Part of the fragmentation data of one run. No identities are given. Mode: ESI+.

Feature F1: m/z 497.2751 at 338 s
Mass | I(rel)
:-: | :-:
104.9550 | 0.06
128.9193 | 0.03
172.9539 | 0.03
186.9711 | 0.07
268.9785 | 0.02
385.1452 | 0.03
441.2108 | 0.39
442.2149 | 0.13
497.2743 | 1.00

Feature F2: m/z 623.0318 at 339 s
Mass | I(rel)
:-: | :-:
245.9176 | 0.05
287.9315 | 0.05
289.9285 | 0.08
290.9111 | 0.06
329.9453 | 0.05
331.9398 | 0.15
351.9485 | 0.09
353.9438 | 0.07
393.9617 | 0.24
395.9582 | 0.05
413.9697 | 0.15
415.9629 | 0.13
455.9806 | 0.19
457.9764 | 0.08
475.9888 | 0.21
477.9834 | 0.41
540.0034 | 1.00
541.0049 | 0.09
558.0147 | 0.29
619.4430 | 0.06
620.4438 | 0.06
623.0314 | 0.76

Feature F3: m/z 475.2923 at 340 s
Mass | I(rel)
:-: | :-:
104.9553 | 0.03
251.0276 | 1.00
252.0303 | 0.13
307.0953 | 0.70
308.0987 | 0.17
363.1608 | 0.52
364.1658 | 0.17
419.2274 | 0.03

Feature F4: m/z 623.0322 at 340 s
Mass | I(rel)
:-: | :-:
269.9228 | 0.04
287.9301 | 0.05
289.9266 | 0.08
331.9403 | 0.13
333.9372 | 0.05
351.9476 | 0.07
352.9324 | 0.05
353.9447 | 0.05
393.9613 | 0.21
413.9683 | 0.15
415.9648 | 0.14
455.9801 | 0.16
457.9792 | 0.08
475.9899 | 0.24
477.9843 | 0.45
540.0038 | 1.00
541.0063 | 0.09
558.0149 | 0.34
619.4401 | 0.18
620.4424 | 0.17
621.4446 | 0.06
623.0312 | 0.80

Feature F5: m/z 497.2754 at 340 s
Mass | I(rel)
:-: | :-:
104.9554 | 0.09
186.9694 | 0.16
254.9711 | 0.07
268.9819 | 0.05
441.2109 | 0.43
442.2129 | 0.13
497.2733 | 1.00

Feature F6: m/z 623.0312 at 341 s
Mass | I(rel)
:-: | :-:
228.9626 | 0.05
289.9281 | 0.08
291.9234 | 0.04
329.9451 | 0.04
331.9416 | 0.16
333.9367 | 0.05
351.9491 | 0.10
353.9409 | 0.04
393.9616 | 0.24
395.9582 | 0.05
413.9705 | 0.15
415.9630 | 0.16
455.9813 | 0.22
457.9784 | 0.06
475.9879 | 0.23
477.9837 | 0.39
540.0029 | 1.00
541.0076 | 0.10
558.0139 | 0.32
619.4398 | 0.08
620.4426 | 0.09
623.0308 | 0.78

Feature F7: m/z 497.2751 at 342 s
Mass | I(rel)
:-: | :-:
104.9553 | 0.10
186.9690 | 0.15
268.9790 | 0.04
441.2081 | 0.32
442.2189 | 0.10
497.2734 | 1.00

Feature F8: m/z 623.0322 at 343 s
Mass | I(rel)
:-: | :-:
269.9192 | 0.06
287.9312 | 0.06
289.9268 | 0.08
331.9421 | 0.15
333.9375 | 0.05
351.9493 | 0.09
353.9461 | 0.06
373.9550 | 0.04
393.9627 | 0.28
413.9681 | 0.13
415.9642 | 0.14
455.9818 | 0.23
457.9765 | 0.05
475.9886 | 0.20
477.9833 | 0.42
478.9793 | 0.05
540.0026 | 1.00
541.0037 | 0.08
558.0147 | 0.34
619.4379 | 0.08
620.4418 | 0.09
623.0313 | 0.79

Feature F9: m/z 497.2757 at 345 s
Mass | I(rel)
:-: | :-:
90.9362 | 0.04
104.9559 | 0.18
172.9521 | 0.04
186.9698 | 0.14
254.9649 | 0.07
268.9780 | 0.07
441.2100 | 0.33
442.2144 | 0.10
497.2745 | 1.00

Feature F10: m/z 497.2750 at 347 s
Mass | I(rel)
:-: | :-:
104.9557 | 0.18
176.0389 | 0.05
182.9272 | 0.04
186.9701 | 0.37
268.9838 | 0.13
441.2125 | 0.33
442.2147 | 0.14
443.2144 | 0.05
497.2738 | 1.00

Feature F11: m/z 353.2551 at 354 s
Mass | I(rel)
:-: | :-:
104.9550 | 1.00
166.9914 | 0.05
186.9713 | 0.43
268.9822 | 0.06
332.2061 | 0.05
353.2548 | 0.11

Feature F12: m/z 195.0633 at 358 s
Mass | I(rel)
:-: | :-:
83.0198 | 0.04
98.0215 | 0.05
109.0035 | 0.03
110.0343 | 0.28
123.0086 | 0.17
138.0346 | 1.00
154.0449 | 0.03
195.0620 | 0.31

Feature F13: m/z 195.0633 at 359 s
Mass | I(rel)
:-: | :-:
83.0188 | 0.06
98.0206 | 0.04
109.0047 | 0.07
110.0353 | 0.27
111.0183 | 0.04
123.0097 | 0.19
138.0344 | 1.00
154.0407 | 0.04
195.0625 | 0.18

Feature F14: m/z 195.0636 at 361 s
Mass | I(rel)
:-: | :-:
70.0221 | 0.03
72.0385 | 0.04
83.0190 | 0.09
98.0204 | 0.03
109.0031 | 0.05
110.0352 | 0.25
123.0074 | 0.16
138.0342 | 1.00
139.0368 | 0.03
154.0427 | 0.05
195.0632 | 0.25

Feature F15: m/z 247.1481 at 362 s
Mass | I(rel)
:-: | :-:
70.0203 | 0.05
107.0244 | 0.11
120.0444 | 0.07
124.0524 | 1.00
148.0575 | 0.37
154.0455 | 0.06
165.0839 | 0.09
206.1174 | 0.05

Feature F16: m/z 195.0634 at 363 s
Mass | I(rel)
:-: | :-:
70.0212 | 0.08
83.0187 | 0.07
98.0228 | 0.05
110.0346 | 0.25
123.0092 | 0.20
124.0773 | 0.03
138.0345 | 1.00
139.0370 | 0.06
154.0443 | 0.03
195.0636 | 0.24

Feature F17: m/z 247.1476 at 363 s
Mass | I(rel)
:-: | :-:
80.9049 | 0.07
83.0178 | 0.05
107.0230 | 0.07
120.0463 | 0.08
124.0526 | 1.00
148.0569 | 0.26
154.0418 | 0.06
165.0869 | 0.13

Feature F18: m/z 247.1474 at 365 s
Mass | I(rel)
:-: | :-:
98.0197 | 0.06
107.0249 | 0.06
120.0456 | 0.09
124.0527 | 1.00
148.0581 | 0.34
154.0453 | 0.06
165.0847 | 0.13
189.0880 | 0.04

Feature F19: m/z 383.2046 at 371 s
Mass | I(rel)
:-: | :-:
104.9548 | 0.21
175.0057 | 0.09
184.8637 | 0.10
301.1967 | 1.00
302.2029 | 0.07

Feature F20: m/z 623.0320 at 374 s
Mass | I(rel)
:-: | :-:
228.9619 | 0.09
269.9203 | 0.05
287.9302 | 0.05
289.9271 | 0.07
291.9225 | 0.06
331.9412 | 0.15
333.9388 | 0.05
351.9482 | 0.06
353.9431 | 0.05
373.9516 | 0.05
393.9612 | 0.23
413.9682 | 0.13
415.9651 | 0.15
455.9815 | 0.18
457.9748 | 0.06
475.9903 | 0.24
477.9837 | 0.37
478.9825 | 0.05
540.0039 | 1.00
541.0039 | 0.08
558.0138 | 0.31
623.0316 | 0.66

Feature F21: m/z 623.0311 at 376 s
Mass | I(rel)
:-: | :-:
228.9612 | 0.08
269.9171 | 0.05
287.9318 | 0.04
289.9273 | 0.06
290.9107 | 0.05
331.9395 | 0.12
351.9495 | 0.07
353.9428 | 0.04
373.9506 | 0.05
391.9611 | 0.04
393.9612 | 0.23
395.9595 | 0.04
413.9676 | 0.14
415.9661 | 0.12
455.9807 | 0.19
457.9769 | 0.05
475.9852 | 0.21
477.9841 | 0.35
540.0032 | 1.00
541.0043 | 0.10
558.0151 | 0.38
623.0318 | 0.84

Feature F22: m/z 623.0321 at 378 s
Mass | I(rel)
:-: | :-:
204.9488 | 0.04
228.9634 | 0.11
269.9181 | 0.05
289.9271 | 0.07
290.9105 | 0.05
291.9231 | 0.04
329.9461 | 0.05
331.9407 | 0.13
351.9475 | 0.09
393.9619 | 0.22
395.9554 | 0.04
411.9733 | 0.05
413.9699 | 0.14
415.9631 | 0.15
455.9810 | 0.19
457.9784 | 0.05
475.9882 | 0.21
477.9848 | 0.39
540.0032 | 1.00
541.0060 | 0.11
558.0151 | 0.26
623.0314 | 0.87

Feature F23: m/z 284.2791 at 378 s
Mass | I(rel)
:-: | :-:
86.0219 | 0.06
88.0340 | 0.18
97.0625 | 0.07
100.0381 | 0.05
102.0523 | 0.11
116.0719 | 0.05
284.2793 | 1.00

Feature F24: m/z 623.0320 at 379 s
Mass | I(rel)
:-: | :-:
125.9587 | 0.04
228.9624 | 0.09
289.9284 | 0.06
291.9205 | 0.05
311.9344 | 0.05
331.9412 | 0.14
333.9378 | 0.06
351.9494 | 0.09
353.9471 | 0.06
373.9535 | 0.07
393.9613 | 0.25
413.9705 | 0.13
415.9654 | 0.13
455.9814 | 0.19
457.9760 | 0.07
475.9905 | 0.17
477.9849 | 0.42
478.9839 | 0.06
540.0026 | 1.00
541.0048 | 0.11
558.0150 | 0.35
623.0309 | 0.82

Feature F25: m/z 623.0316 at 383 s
Mass | I(rel)
:-: | :-:
228.9641 | 0.14
287.9320 | 0.07
289.9273 | 0.12
290.9142 | 0.07
329.9453 | 0.06
331.9403 | 0.18
351.9490 | 0.14
352.9362 | 0.06
373.9535 | 0.07
393.9623 | 0.31
395.9572 | 0.06
411.9751 | 0.05
413.9701 | 0.20
415.9624 | 0.13
455.9823 | 0.22
457.9785 | 0.07
475.9891 | 0.25
477.9851 | 0.44
540.0034 | 1.00
541.0052 | 0.11
558.0158 | 0.38
623.0322 | 0.93

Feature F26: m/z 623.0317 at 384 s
Mass | I(rel)
:-: | :-:
125.9583 | 0.06
228.9622 | 0.07
269.9189 | 0.05
274.9132 | 0.06
289.9270 | 0.08
290.9123 | 0.05
291.9232 | 0.05
329.9481 | 0.05
331.9397 | 0.12
351.9470 | 0.10
393.9625 | 0.21
395.9559 | 0.06
413.9669 | 0.15
415.9645 | 0.15
455.9793 | 0.19
457.9786 | 0.07
475.9879 | 0.23
477.9843 | 0.44
540.0040 | 1.00
541.0038 | 0.10
558.0118 | 0.38
623.0313 | 0.82

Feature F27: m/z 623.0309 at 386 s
Mass | I(rel)
:-: | :-:
125.9574 | 0.05
228.9616 | 0.11
274.9167 | 0.05
287.9330 | 0.04
289.9289 | 0.07
290.9126 | 0.06
291.9246 | 0.05
329.9446 | 0.04
331.9405 | 0.09
351.9467 | 0.09
353.9472 | 0.04
393.9596 | 0.20
413.9693 | 0.13
415.9628 | 0.09
455.9816 | 0.15
457.9770 | 0.07
475.9867 | 0.21
477.9829 | 0.37
540.0030 | 1.00
541.0060 | 0.10
558.0154 | 0.27
623.0319 | 0.79

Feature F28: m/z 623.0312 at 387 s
Mass | I(rel)
:-: | :-:
125.9576 | 0.06
204.9485 | 0.04
228.9627 | 0.09
245.9179 | 0.04
287.9308 | 0.05
289.9281 | 0.08
291.9226 | 0.04
329.9478 | 0.04
331.9402 | 0.15
351.9496 | 0.09
393.9601 | 0.17
395.9554 | 0.05
413.9680 | 0.16
415.9671 | 0.14
455.9811 | 0.17
457.9779 | 0.09
475.9904 | 0.23
477.9836 | 0.36
540.0027 | 1.00
541.0067 | 0.11
558.0132 | 0.34
623.0309 | 0.89

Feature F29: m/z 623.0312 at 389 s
Mass | I(rel)
:-: | :-:
125.9574 | 0.06
228.9628 | 0.10
269.9201 | 0.05
289.9265 | 0.11
290.9117 | 0.06
309.9393 | 0.05
311.9339 | 0.05
329.9467 | 0.05
331.9419 | 0.16
351.9472 | 0.06
393.9630 | 0.22
395.9558 | 0.05
413.9681 | 0.15
415.9653 | 0.13
455.9797 | 0.22
457.9773 | 0.07
475.9877 | 0.23
477.9867 | 0.36
540.0035 | 1.00
541.0059 | 0.10
558.0121 | 0.39
623.0322 | 0.90

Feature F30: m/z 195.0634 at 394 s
Mass | I(rel)
:-: | :-:
83.0200 | 0.08
98.0219 | 0.06
109.0060 | 0.05
110.0336 | 0.22
123.0082 | 0.26
138.0346 | 1.00
139.0418 | 0.08
154.0437 | 0.06
195.0636 | 0.34

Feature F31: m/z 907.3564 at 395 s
Mass | I(rel)
:-: | :-:
515.1918 | 0.01
907.3564 | 1.00

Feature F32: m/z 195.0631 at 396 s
Mass | I(rel)
:-: | :-:
83.0189 | 0.04
98.0217 | 0.03
109.0040 | 0.07
110.0358 | 0.21
123.0095 | 0.11
138.0346 | 1.00
179.0997 | 0.03
195.0638 | 0.28

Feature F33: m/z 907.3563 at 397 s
Mass | I(rel)
:-: | :-:
515.1887 | 0.01
907.3558 | 1.00

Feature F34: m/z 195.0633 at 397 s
Mass | I(rel)
:-: | :-:
83.0196 | 0.13
110.0355 | 0.37
123.0099 | 0.09
124.0774 | 0.04
138.0353 | 1.00
139.0400 | 0.09
154.0430 | 0.05
195.0637 | 0.33

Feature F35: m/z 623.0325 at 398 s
Mass | I(rel)
:-: | :-:
125.9586 | 0.05
247.9112 | 0.05
269.9193 | 0.06
290.9106 | 0.06
331.9404 | 0.15
351.9487 | 0.09
391.9645 | 0.07
393.9632 | 0.26
395.9580 | 0.05
413.9682 | 0.16
415.9666 | 0.14
455.9835 | 0.21
457.9743 | 0.06
475.9896 | 0.25
477.9842 | 0.45
540.0027 | 1.00
541.0065 | 0.10
558.0149 | 0.31
620.4102 | 0.85
620.9120 | 0.68
621.4106 | 0.23
623.0327 | 0.86

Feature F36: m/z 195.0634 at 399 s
Mass | I(rel)
:-: | :-:
83.0195 | 0.05
110.0358 | 0.23
123.0103 | 0.12
138.0346 | 1.00
139.0373 | 0.07
154.0452 | 0.03
195.0629 | 0.25

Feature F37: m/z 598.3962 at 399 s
Mass | I(rel)
:-: | :-:
104.9536 | 0.03
166.0648 | 0.03
184.8636 | 0.09
186.9679 | 0.03
214.9512 | 0.04
228.9603 | 0.07
266.8765 | 0.03
268.9816 | 0.06
308.8636 | 0.03
519.2567 | 0.78
520.2643 | 0.21
521.2629 | 0.08
554.3701 | 0.07
554.8647 | 0.04
598.3950 | 1.00

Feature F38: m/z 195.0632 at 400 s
Mass | I(rel)
:-: | :-:
83.0183 | 0.08
109.0031 | 0.04
110.0342 | 0.24
123.0079 | 0.12
138.0343 | 1.00
195.0631 | 0.29

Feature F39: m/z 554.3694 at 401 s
Mass | I(rel)
:-: | :-:
64.9326 | 0.02
104.9551 | 0.03
184.8632 | 0.06
186.9696 | 0.04
226.8534 | 0.02
228.9634 | 0.05
266.8727 | 0.02
329.2286 | 0.02
413.2559 | 0.03
510.3378 | 0.02
551.3051 | 0.02
551.6301 | 0.06
552.6332 | 0.02
554.3696 | 1.00

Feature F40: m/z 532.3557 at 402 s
Mass | I(rel)
:-: | :-:
80.9049 | 0.03
104.9559 | 0.10
122.9511 | 0.03
144.0457 | 0.03
162.8789 | 0.04
177.0831 | 0.03
184.8647 | 0.16
186.9695 | 0.04
196.9682 | 0.05
204.9156 | 0.03
214.9475 | 0.05
228.9629 | 0.09
266.8752 | 0.05
268.9835 | 0.03
307.0938 | 0.03
346.7777 | 0.05
413.2597 | 0.04
458.3980 | 0.03
460.4077 | 0.04
495.2964 | 0.20
532.3551 | 1.00

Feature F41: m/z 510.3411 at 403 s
Mass | I(rel)
:-: | :-:
104.9540 | 0.05
166.9803 | 0.03
184.8636 | 0.16
186.9707 | 0.08
256.2444 | 0.06
266.8802 | 0.03
268.9811 | 0.03
283.2446 | 0.04
284.7996 | 0.05
346.7773 | 0.05
507.3376 | 0.03
508.3209 | 0.04
510.3413 | 1.00

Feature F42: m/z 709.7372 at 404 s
Mass | I(rel)
:-: | :-:
184.8663 | 0.06
186.9679 | 0.05
214.9474 | 0.07
228.9629 | 0.15
242.8287 | 0.05
415.9359 | 0.07
495.2621 | 0.06
496.8308 | 0.08
551.3279 | 0.10
551.6929 | 0.05
583.3939 | 0.06
607.3864 | 0.11
612.4152 | 0.07
663.4493 | 0.09
695.2234 | 0.20
695.4761 | 0.14
706.2308 | 0.13
706.4862 | 0.12
706.7315 | 0.06
706.9759 | 0.08
707.1692 | 0.05
709.7390 | 1.00

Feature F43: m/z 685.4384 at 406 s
Mass | I(rel)
:-: | :-:
176.0367 | 0.01
184.8637 | 0.02
228.9679 | 0.01
266.8742 | 0.01
268.9843 | 0.01
346.7795 | 0.01
421.1336 | 0.01
519.2598 | 0.08
520.2600 | 0.03
685.4370 | 1.00

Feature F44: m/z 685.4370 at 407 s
Mass | I(rel)
:-: | :-:
172.9544 | 0.01
184.8640 | 0.02
228.9584 | 0.02
242.8284 | 0.01
346.7737 | 0.01
421.1288 | 0.01
519.2553 | 0.07
520.2678 | 0.02
683.4250 | 0.01
685.4381 | 1.00

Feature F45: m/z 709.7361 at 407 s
Mass | I(rel)
:-: | :-:
162.8768 | 0.06
228.9636 | 0.07
365.2928 | 0.15
409.2540 | 0.05
438.7847 | 0.07
467.3010 | 0.05
496.3329 | 0.05
551.3243 | 0.05
607.3873 | 0.08
608.3856 | 0.05
663.4521 | 0.08
694.9738 | 0.08
695.2272 | 0.11
695.4818 | 0.11
695.7232 | 0.08
706.2356 | 0.15
706.4791 | 0.07
706.7344 | 0.07
707.1732 | 0.08
707.4592 | 0.05
708.1680 | 0.05
709.7372 | 1.00

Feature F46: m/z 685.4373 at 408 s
Mass | I(rel)
:-: | :-:
104.9539 | 0.01
162.8770 | 0.01
184.8631 | 0.01
228.9629 | 0.01
244.9334 | 0.01
346.7747 | 0.02
421.1248 | 0.01
519.2577 | 0.08
520.2629 | 0.03
683.4709 | 0.01
685.4377 | 1.00

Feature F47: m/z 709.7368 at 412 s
Mass | I(rel)
:-: | :-:
184.8625 | 0.04
228.9634 | 0.05
284.7996 | 0.03
380.2335 | 0.04
467.3008 | 0.04
495.2606 | 0.03
551.3237 | 0.05
607.3867 | 0.11
608.3914 | 0.04
663.4567 | 0.04
694.9810 | 0.06
695.2195 | 0.14
695.4719 | 0.08
695.7224 | 0.04
695.9651 | 0.04
705.9868 | 0.03
706.2307 | 0.06
706.4790 | 0.11
706.7334 | 0.09
707.1702 | 0.75
708.1700 | 0.64
709.7368 | 1.00

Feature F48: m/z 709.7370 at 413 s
Mass | I(rel)
:-: | :-:
104.9558 | 0.03
186.9707 | 0.04
228.9642 | 0.06
346.7767 | 0.03
380.2351 | 0.04
551.3239 | 0.07
607.3961 | 0.05
608.4034 | 0.03
612.4156 | 0.03
663.4545 | 0.07
694.9757 | 0.11
695.2261 | 0.13
695.4813 | 0.10
695.7324 | 0.04
705.9826 | 0.04
706.2308 | 0.13
706.4786 | 0.14
706.7385 | 0.05
706.9951 | 0.06
707.1703 | 0.70
708.1726 | 0.66
709.7366 | 1.00

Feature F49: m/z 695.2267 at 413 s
Mass | I(rel)
:-: | :-:
184.8642 | 0.13
186.9702 | 0.06
214.9459 | 0.03
228.9627 | 0.05
266.8783 | 0.03
268.9842 | 0.05
286.9713 | 0.03
366.8032 | 0.03
380.2412 | 0.05
409.2588 | 0.04
467.2993 | 0.03
487.3243 | 0.03
496.8210 | 0.04
497.3243 | 0.03
612.9230 | 0.04
621.4181 | 0.03
641.9427 | 0.06
691.5363 | 0.03
695.2271 | 1.00

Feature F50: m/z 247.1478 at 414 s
Mass | I(rel)
:-: | :-:
80.9059 | 0.05
107.0227 | 0.11
120.0483 | 0.04
124.0532 | 1.00
125.0592 | 0.04
148.0574 | 0.38
149.0582 | 0.04
165.0858 | 0.06
184.8632 | 0.12

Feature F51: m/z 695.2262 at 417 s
Mass | I(rel)
:-: | :-:
104.9556 | 0.07
184.8633 | 0.05
186.9687 | 0.04
228.9603 | 0.04
266.8730 | 0.05
284.8002 | 0.05
346.7769 | 0.05
406.7356 | 0.03
413.2610 | 0.03
415.9282 | 0.03
438.2873 | 0.06
446.7108 | 0.04
454.9602 | 0.04
519.2512 | 0.07
583.3917 | 0.05
621.4240 | 0.04
695.2260 | 1.00

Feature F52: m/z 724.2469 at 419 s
Mass | I(rel)
:-: | :-:
184.8643 | 0.06
228.9641 | 0.03
446.7132 | 0.03
587.5535 | 0.03
685.4408 | 1.00
686.4403 | 0.41
687.4385 | 0.09
703.4467 | 0.04
706.2268 | 0.05
709.4856 | 0.14
709.7390 | 0.19
709.9832 | 0.13
710.2380 | 0.04
710.4948 | 0.03
720.7465 | 0.07
720.9932 | 0.11
721.2438 | 0.12
721.4833 | 0.04
724.2449 | 0.65

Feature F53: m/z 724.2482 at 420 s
Mass | I(rel)
:-: | :-:
184.8642 | 0.05
228.9643 | 0.05
583.3874 | 0.04
685.4356 | 1.00
686.4421 | 0.47
687.4437 | 0.10
706.2287 | 0.04
706.4891 | 0.05
709.4839 | 0.11
709.7347 | 0.19
709.9860 | 0.15
710.2410 | 0.11
720.4869 | 0.04
720.7499 | 0.07
720.9887 | 0.10
721.2469 | 0.04
724.2473 | 0.57

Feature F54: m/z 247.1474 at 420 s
Mass | I(rel)
:-: | :-:
80.9065 | 0.03
82.9036 | 0.03
83.0181 | 0.03
107.0233 | 0.10
124.0532 | 1.00
125.0575 | 0.08
148.0570 | 0.22
165.0848 | 0.10
166.9788 | 0.04
184.8636 | 0.08

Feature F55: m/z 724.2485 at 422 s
Mass | I(rel)
:-: | :-:
184.8614 | 0.04
346.7792 | 0.03
587.5497 | 0.04
685.4356 | 1.00
686.4416 | 0.30
687.4402 | 0.09
709.4865 | 0.11
709.7360 | 0.15
709.9833 | 0.12
710.2389 | 0.06
720.5027 | 0.04
720.7437 | 0.08
720.9903 | 0.07
721.2441 | 0.05
721.4931 | 0.04
724.2477 | 0.32

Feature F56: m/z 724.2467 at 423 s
Mass | I(rel)
:-: | :-:
184.8629 | 0.05
685.4367 | 1.00
686.4435 | 0.40
687.4467 | 0.07
706.2320 | 0.03
706.4868 | 0.05
709.4841 | 0.12
709.7349 | 0.18
709.9908 | 0.14
710.2380 | 0.09
720.7460 | 0.11
720.9963 | 0.12
721.2486 | 0.06
721.4984 | 0.04
724.2443 | 0.43

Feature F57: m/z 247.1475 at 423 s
Mass | I(rel)
:-: | :-:
107.0230 | 0.13
124.0530 | 1.00
125.0572 | 0.04
148.0562 | 0.19
165.0887 | 0.05
166.9790 | 0.04
184.8622 | 0.06

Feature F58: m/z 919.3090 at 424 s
Mass | I(rel)
:-: | :-:
99.0423 | 0.04
186.0995 | 0.05
254.9627 | 0.05
284.7999 | 0.06
366.8053 | 0.05
380.2409 | 0.05
438.2786 | 0.07
554.8688 | 0.06
583.3895 | 0.04
612.4150 | 0.04
670.4595 | 0.05
874.5928 | 0.07
901.0850 | 0.04
919.3076 | 1.00

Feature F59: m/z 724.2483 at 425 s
Mass | I(rel)
:-: | :-:
587.5502 | 0.04
685.4372 | 1.00
686.4404 | 0.37
687.4475 | 0.06
706.4860 | 0.04
709.4852 | 0.09
709.7330 | 0.14
709.9879 | 0.14
710.2359 | 0.05
720.7501 | 0.06
720.9995 | 0.08
721.2428 | 0.09
724.2441 | 0.44

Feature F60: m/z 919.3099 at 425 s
Mass | I(rel)
:-: | :-:
99.0436 | 0.05
186.9698 | 0.06
204.8936 | 0.05
228.9610 | 0.06
389.2497 | 0.06
409.2592 | 0.09
495.3047 | 0.05
583.8991 | 0.04
612.4191 | 0.05
786.5371 | 0.06
874.5986 | 0.05
899.9622 | 0.04
915.8441 | 0.04
919.3071 | 1.00

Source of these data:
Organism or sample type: Paenibacillus
Mass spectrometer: impact HD
Medium: BHI
Time: 96 h
Material: bacterial culture extract
Treatment: coffee extract
Dataset: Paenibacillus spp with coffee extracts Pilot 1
